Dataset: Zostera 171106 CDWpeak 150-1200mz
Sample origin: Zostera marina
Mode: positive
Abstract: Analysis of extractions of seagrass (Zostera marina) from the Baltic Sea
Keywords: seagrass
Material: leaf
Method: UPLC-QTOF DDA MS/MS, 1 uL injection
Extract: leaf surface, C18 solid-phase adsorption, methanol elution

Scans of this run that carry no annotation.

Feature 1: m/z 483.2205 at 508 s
155.1141 = 46 | 165.1263 = 100 | 264.9417 = 62 | 312.2594 = 64 | 415.1766 = 49 | 424.1603 = 50 | 441.3003 = 75 | 443.2035 = 71 |
444.2196 = 58 | 483.2269 = 84

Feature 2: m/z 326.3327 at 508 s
217.8889 = 5 | 243.8852 = 100 | 244.8791 = 6 | 244.8913 = 8 | 245.8820 = 35 | 246.8803 = 7 | 285.0992 = 12 | 285.1698 = 6

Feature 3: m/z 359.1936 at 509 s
359.2408 = 100

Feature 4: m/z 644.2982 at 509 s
271.1554 = 68 | 287.1448 = 66 | 331.1668 = 53 | 353.1875 = 51 | 375.2013 = 74 | 397.2307 = 51 | 522.0195 = 73 | 546.2852 = 46 |
551.7769 = 53 | 592.8242 = 100

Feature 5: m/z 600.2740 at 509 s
287.1465 = 100 | 331.6751 = 49 | 361.1926 = 42 | 375.1941 = 52 | 375.2087 = 53 | 376.2173 = 52 | 463.2595 = 65 | 502.7776 = 39 |
519.1053 = 46 | 548.3054 = 58

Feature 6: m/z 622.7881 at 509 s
200.1073 = 50 | 271.1577 = 74 | 295.1563 = 47 | 331.1736 = 68 | 353.1873 = 55 | 353.6799 = 43 | 354.1901 = 59 | 397.2106 = 100 |
570.3232 = 74 | 607.6100 = 70

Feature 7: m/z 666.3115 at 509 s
282.2796 = 37 | 283.2661 = 66 | 300.2943 = 25 | 311.2865 = 30 | 311.2972 = 100 | 312.2957 = 29 | 346.3379 = 14 | 402.9544 = 18 |
420.2582 = 20 | 650.6498 = 28

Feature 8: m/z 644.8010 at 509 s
309.1620 = 76 | 332.1909 = 100 | 361.1852 = 92 | 419.2205 = 75 | 428.2152 = 67 | 429.2162 = 65 | 443.2656 = 72 | 450.5178 = 72 |
479.2434 = 79 | 592.8339 = 76

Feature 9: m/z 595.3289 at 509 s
276.1845 = 62 | 284.2665 = 79 | 305.0160 = 68 | 326.2829 = 84 | 373.2072 = 65 | 376.9649 = 59 | 397.3250 = 58 | 468.7240 = 91 |
551.7220 = 59 | 578.5879 = 100

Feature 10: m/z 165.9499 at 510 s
165.0706 = 5 | 165.1284 = 4 | 165.9824 = 100 | 166.0725 = 1 | 166.0869 = 2 | 166.1086 = 1 | 166.1199 = 2

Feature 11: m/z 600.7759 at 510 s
215.1268 = 75 | 257.1355 = 58 | 264.1319 = 54 | 269.1562 = 59 | 331.1852 = 51 | 339.1742 = 55 | 339.6735 = 90 | 383.2007 = 72 |
397.2143 = 100 | 595.3365 = 56

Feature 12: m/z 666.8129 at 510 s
221.1239 = 11 | 264.2642 = 11 | 283.2600 = 62 | 284.2740 = 12 | 300.2879 = 17 | 309.2781 = 22 | 311.2973 = 100 | 338.3330 = 12 |
357.1482 = 16 | 650.6602 = 11

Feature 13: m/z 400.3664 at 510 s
281.2512 = 3 | 283.2639 = 100 | 284.2575 = 4 | 284.2691 = 14 | 311.2983 = 4 | 352.3940 = 5 | 364.3949 = 8 | 382.4052 = 91 |
383.4107 = 22

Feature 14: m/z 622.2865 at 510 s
215.0617 = 58 | 309.1489 = 55 | 353.1854 = 100 | 397.2151 = 54 | 397.2271 = 57 | 410.1329 = 62 | 419.2307 = 58 | 596.6564 = 64 |
598.3067 = 52 | 606.6311 = 65

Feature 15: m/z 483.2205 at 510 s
164.1349 = 40 | 264.9527 = 61 | 302.0781 = 36 | 377.3384 = 93 | 400.2483 = 49 | 443.0761 = 35 | 443.2090 = 50 | 450.3979 = 44 |
450.4121 = 100 | 451.4374 = 42

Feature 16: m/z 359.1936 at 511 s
268.3084 = 100 | 319.2171 = 98

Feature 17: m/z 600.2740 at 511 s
177.1176 = 30 | 271.1565 = 100 | 283.2729 = 27 | 331.1635 = 46 | 339.1684 = 41 | 348.2476 = 30 | 375.2081 = 44 | 402.8913 = 32 |
548.3098 = 52 | 552.3181 = 27

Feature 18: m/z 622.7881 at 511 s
213.0708 = 48 | 257.1191 = 60 | 295.1145 = 42 | 300.9748 = 84 | 395.9879 = 51 | 410.1332 = 44 | 419.7340 = 100 | 469.5604 = 50 |
583.3040 = 53 | 606.6048 = 99

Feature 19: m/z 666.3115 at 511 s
265.1387 = 18 | 283.2538 = 20 | 283.2644 = 47 | 284.2658 = 28 | 311.2976 = 100 | 312.2975 = 23 | 351.2938 = 21 | 507.2428 = 17 |
548.1961 = 14 | 650.6507 = 28

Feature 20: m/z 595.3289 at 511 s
175.0956 = 54 | 205.1662 = 60 | 247.0688 = 61 | 250.1457 = 60 | 255.2442 = 59 | 321.1168 = 74 | 325.0825 = 86 | 371.1522 = 55 |
435.0110 = 58 | 595.3247 = 100

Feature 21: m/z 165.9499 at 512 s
149.9863 = 48 | 151.0586 = 38 | 151.0801 = 87 | 162.8887 = 100

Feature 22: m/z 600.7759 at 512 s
283.2602 = 68 | 301.1793 = 68 | 309.1593 = 72 | 331.1662 = 100 | 375.1920 = 53 | 375.7054 = 47 | 516.1833 = 55 | 540.3133 = 48 |
540.3753 = 44 | 569.3378 = 59

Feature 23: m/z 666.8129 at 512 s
252.2753 = 7 | 265.2728 = 7 | 282.2795 = 9 | 283.2519 = 19 | 283.2643 = 29 | 284.2654 = 8 | 300.2924 = 10 | 311.2940 = 100 |
312.3011 = 11 | 650.6519 = 32

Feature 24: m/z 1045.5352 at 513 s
209.0883 = 56 | 230.2476 = 52 | 316.1942 = 100 | 419.2199 = 58 | 433.3419 = 84 | 507.2847 = 89 | 551.3077 = 61 | 595.3094 = 49 |
611.3317 = 58 | 677.9685 = 57

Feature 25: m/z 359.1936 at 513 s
358.9823 = 1 | 359.1356 = 1 | 359.2408 = 100

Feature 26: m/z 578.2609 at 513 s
175.0774 = 65 | 292.9839 = 67 | 357.1422 = 83 | 405.2985 = 55 | 411.1898 = 65 | 435.2764 = 85 | 435.8933 = 63 | 447.3185 = 100 |
507.2778 = 73 | 539.3337 = 55

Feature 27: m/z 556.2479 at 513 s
177.1129 = 66 | 213.1187 = 87 | 283.2605 = 75 | 336.3890 = 89 | 428.2150 = 94 | 442.1769 = 60 | 463.2534 = 74 | 475.1520 = 100 |
475.1681 = 64 | 477.1561 = 84

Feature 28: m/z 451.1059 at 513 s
166.1679 = 14 | 169.0556 = 15 | 191.0345 = 15 | 368.3577 = 72 | 371.1574 = 100 | 371.1716 = 49 | 372.1658 = 47 | 372.1834 = 14 |
411.2760 = 15 | 413.2625 = 95

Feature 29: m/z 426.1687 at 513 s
281.1360 = 12 | 309.2801 = 79 | 310.2890 = 7 | 311.2954 = 100 | 324.3308 = 11 | 365.1711 = 7 | 365.1958 = 36 | 366.2008 = 13 |
385.3406 = 10 | 385.3552 = 9

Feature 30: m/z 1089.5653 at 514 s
243.1194 = 100 | 274.1552 = 60 | 311.2000 = 60 | 389.0988 = 65 | 419.2691 = 70 | 551.3241 = 60 | 570.9658 = 60 | 652.4109 = 82 |
759.2277 = 83 | 850.6519 = 68

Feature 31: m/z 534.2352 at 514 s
264.2728 = 31 | 357.1439 = 29 | 357.1553 = 38 | 369.1057 = 33 | 372.6874 = 38 | 410.1286 = 100 | 412.1258 = 59 | 412.1420 = 34 |
413.7976 = 39 | 482.2579 = 33

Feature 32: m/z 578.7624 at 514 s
169.0534 = 33 | 282.2738 = 44 | 413.2965 = 47 | 435.2797 = 100 | 435.3003 = 36 | 436.2730 = 27 | 444.3461 = 65 | 464.7852 = 34 |
521.2300 = 25 | 562.3171 = 25

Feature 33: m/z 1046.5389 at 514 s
173.1039 = 79 | 215.0856 = 48 | 331.1652 = 100 | 331.1792 = 61 | 357.1555 = 87 | 419.2169 = 68 | 567.3450 = 57 | 595.3427 = 74 |
611.3332 = 100 | 1026.4653 = 52

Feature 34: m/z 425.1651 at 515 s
281.1330 = 9 | 309.2807 = 100 | 311.3006 = 30 | 324.3318 = 14 | 325.3294 = 7 | 365.2002 = 28 | 367.3464 = 8 | 385.1775 = 9 |
385.3452 = 60 | 410.4301 = 12

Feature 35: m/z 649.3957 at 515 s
200.1005 = 32 | 237.2010 = 29 | 252.2756 = 39 | 264.2768 = 100 | 359.2986 = 43 | 529.0320 = 39 | 536.3451 = 38 | 550.5285 = 34 |
602.4581 = 33 | 621.8999 = 33

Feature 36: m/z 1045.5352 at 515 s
162.8842 = 60 | 230.1102 = 67 | 331.1748 = 76 | 479.2603 = 64 | 507.2877 = 88 | 526.0504 = 67 | 611.3149 = 79 | 655.4052 = 71 |
661.0233 = 100 | 737.1498 = 86

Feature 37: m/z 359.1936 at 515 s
172.1119 = 100 | 172.1242 = 55 | 243.0694 = 55

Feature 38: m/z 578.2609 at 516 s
153.0512 = 32 | 169.0479 = 33 | 186.0909 = 39 | 311.2536 = 48 | 345.2285 = 31 | 357.1414 = 66 | 357.1565 = 100 | 371.1592 = 36 |
413.2209 = 33 | 435.2669 = 68

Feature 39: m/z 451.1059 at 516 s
211.1897 = 7 | 255.0577 = 8 | 302.0504 = 6 | 368.3420 = 8 | 369.0811 = 6 | 369.3531 = 6 | 371.1504 = 26 | 371.1673 = 100 |
372.1698 = 28 | 413.2684 = 28

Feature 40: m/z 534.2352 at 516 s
264.2713 = 46 | 357.1482 = 47 | 369.1066 = 100 | 371.0990 = 60 | 410.1319 = 81 | 412.1291 = 43 | 413.8094 = 89 | 414.8127 = 42 |
454.3972 = 66 | 491.2250 = 36

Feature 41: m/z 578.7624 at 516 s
282.2851 = 81 | 294.0765 = 35 | 313.2719 = 42 | 323.1605 = 36 | 348.8135 = 36 | 444.3351 = 100 | 445.3428 = 45 | 478.4467 = 44 |
484.3664 = 40 | 507.4236 = 34

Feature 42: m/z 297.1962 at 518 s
215.8835 = 60 | 215.8940 = 87 | 256.2693 = 100 | 257.2701 = 54 | 283.2563 = 51

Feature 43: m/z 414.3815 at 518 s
366.4087 = 5 | 378.4091 = 7 | 396.4196 = 100 | 397.4245 = 26

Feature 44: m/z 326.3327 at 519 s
215.8921 = 10 | 243.8844 = 100 | 244.8857 = 12 | 245.8814 = 30 | 246.8850 = 7 | 285.1067 = 9 | 311.2599 = 8

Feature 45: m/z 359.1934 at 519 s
185.0097 = 100 | 211.0271 = 53

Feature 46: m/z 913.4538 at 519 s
282.2779 = 49 | 326.2998 = 53 | 335.1865 = 49 | 351.1993 = 42 | 429.2296 = 74 | 442.2351 = 100 | 489.0325 = 44 | 617.3831 = 59 |
659.3759 = 88 | 817.0318 = 52

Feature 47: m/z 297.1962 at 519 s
215.8894 = 36 | 243.2304 = 9 | 256.0388 = 12 | 256.0573 = 11 | 256.2639 = 100 | 257.0731 = 12 | 257.1808 = 10 | 257.2715 = 20 |
258.2705 = 15 | 279.2303 = 10

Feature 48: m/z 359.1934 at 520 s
156.9796 = 40 | 170.9985 = 32 | 185.0118 = 100 | 187.0079 = 57 | 201.0184 = 33 | 203.0396 = 45 | 211.0240 = 47 | 225.0350 = 36 |
252.0695 = 33 | 357.1362 = 32

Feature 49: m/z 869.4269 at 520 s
184.0732 = 100 | 252.0849 = 29 | 277.1956 = 36 | 296.0339 = 31 | 419.2089 = 43 | 457.2502 = 52 | 505.5297 = 38 | 506.2788 = 32 |
521.4571 = 49 | 691.3718 = 33

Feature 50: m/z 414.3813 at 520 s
366.4095 = 6 | 378.4117 = 10 | 396.4192 = 100 | 397.4244 = 24

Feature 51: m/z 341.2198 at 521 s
240.2285 = 6 | 301.0755 = 100 | 302.0779 = 12 | 302.0912 = 4

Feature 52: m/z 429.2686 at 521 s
309.2798 = 12 | 310.2775 = 3 | 311.2944 = 100 | 312.3000 = 15

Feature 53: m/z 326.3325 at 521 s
215.8877 = 6 | 243.8845 = 100 | 244.8873 = 11 | 245.8799 = 40 | 247.8775 = 6 | 285.1045 = 9

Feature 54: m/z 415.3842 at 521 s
366.4070 = 5 | 378.4102 = 8 | 396.4196 = 100 | 397.4231 = 33 | 398.4184 = 3

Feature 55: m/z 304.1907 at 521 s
184.8833 = 55 | 207.1401 = 73 | 225.9139 = 58 | 246.8624 = 50 | 247.1710 = 56 | 257.1886 = 100 | 267.2066 = 49 | 286.2350 = 52 |
287.2605 = 93 | 288.1069 = 42

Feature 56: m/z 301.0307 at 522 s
157.0998 = 39 | 175.1506 = 35 | 179.1012 = 39 | 196.8774 = 34 | 217.8809 = 47 | 219.8820 = 35 | 221.1602 = 40 | 265.1827 = 48 |
267.2169 = 100 | 286.2180 = 37

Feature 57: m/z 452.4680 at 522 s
169.0422 = 6 | 243.8911 = 10 | 319.1434 = 7 | 352.3583 = 56 | 353.3607 = 12 | 371.1599 = 100 | 372.1685 = 27 | 396.4296 = 11 |
413.2675 = 23 | 414.2799 = 7

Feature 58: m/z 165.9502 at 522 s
163.9106 = 100

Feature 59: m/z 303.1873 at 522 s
173.1308 = 53 | 175.1519 = 97 | 193.1269 = 48 | 195.1456 = 54 | 203.0880 = 56 | 243.1778 = 100 | 248.2079 = 53 | 256.0457 = 48 |
258.2059 = 47 | 274.9966 = 67

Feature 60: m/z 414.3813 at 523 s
366.4060 = 4 | 378.4099 = 8 | 396.4204 = 100 | 397.4232 = 25 | 398.4251 = 3
